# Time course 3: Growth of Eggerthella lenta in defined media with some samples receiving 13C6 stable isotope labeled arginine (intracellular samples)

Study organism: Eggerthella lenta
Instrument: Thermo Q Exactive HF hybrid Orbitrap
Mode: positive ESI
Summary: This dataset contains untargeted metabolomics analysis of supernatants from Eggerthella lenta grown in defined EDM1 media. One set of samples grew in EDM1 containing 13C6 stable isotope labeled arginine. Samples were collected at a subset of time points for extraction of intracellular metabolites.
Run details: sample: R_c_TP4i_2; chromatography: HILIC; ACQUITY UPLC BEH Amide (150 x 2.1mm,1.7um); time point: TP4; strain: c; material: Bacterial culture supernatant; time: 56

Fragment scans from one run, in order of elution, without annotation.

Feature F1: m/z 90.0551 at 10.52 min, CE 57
72.0809[100]; 90.0554[50]

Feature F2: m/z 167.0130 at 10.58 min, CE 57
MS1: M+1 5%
56.9650[15]; 71.9519[8]; 80.9705[4]; 84.9598[100]; 96.0523[5]; 102.9707[30]; 104.0575[21]; 104.8998[4]; 120.0807[10]; 120.9809[23]; 121.0845[75]; 125.9859[4]; 138.9909[5]; 143.9969[11]

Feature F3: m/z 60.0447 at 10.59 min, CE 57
60.0447[100]; 60.0810[6]

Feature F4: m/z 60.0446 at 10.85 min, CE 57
60.0446[100]; 60.0812[6]

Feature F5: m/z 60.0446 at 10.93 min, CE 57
60.0446[100]; 60.0810[5]

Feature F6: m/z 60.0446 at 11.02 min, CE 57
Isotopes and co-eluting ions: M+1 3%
60.0447[100]; 60.0558[14]; 60.0810[6]

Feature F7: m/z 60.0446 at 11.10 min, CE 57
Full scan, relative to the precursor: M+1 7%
60.0446[100]; 60.0810[8]

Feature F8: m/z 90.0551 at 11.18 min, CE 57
72.0810[100]; 90.0548[35]

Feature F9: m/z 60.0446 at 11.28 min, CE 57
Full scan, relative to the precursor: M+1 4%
60.0446[100]; 60.0557[13]; 60.0810[8]

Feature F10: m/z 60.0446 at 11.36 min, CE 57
60.0447[100]; 60.0811[9]

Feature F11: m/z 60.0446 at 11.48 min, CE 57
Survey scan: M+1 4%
60.0446[100]; 60.0558[13]; 60.0810[9]

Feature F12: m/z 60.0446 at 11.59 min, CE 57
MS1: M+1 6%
60.0447[100]; 60.0810[9]

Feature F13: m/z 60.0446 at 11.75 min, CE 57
60.0447[100]; 60.0811[8]

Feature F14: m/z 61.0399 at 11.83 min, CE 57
53.1403[2]; 61.0399[100]

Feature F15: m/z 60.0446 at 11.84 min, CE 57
60.0446[100]; 60.0811[7]; 60.2554[1]

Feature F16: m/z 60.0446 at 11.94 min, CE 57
50.8981[1]; 60.0447[100]

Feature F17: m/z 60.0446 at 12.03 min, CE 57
60.0447[100]; 60.0810[8]
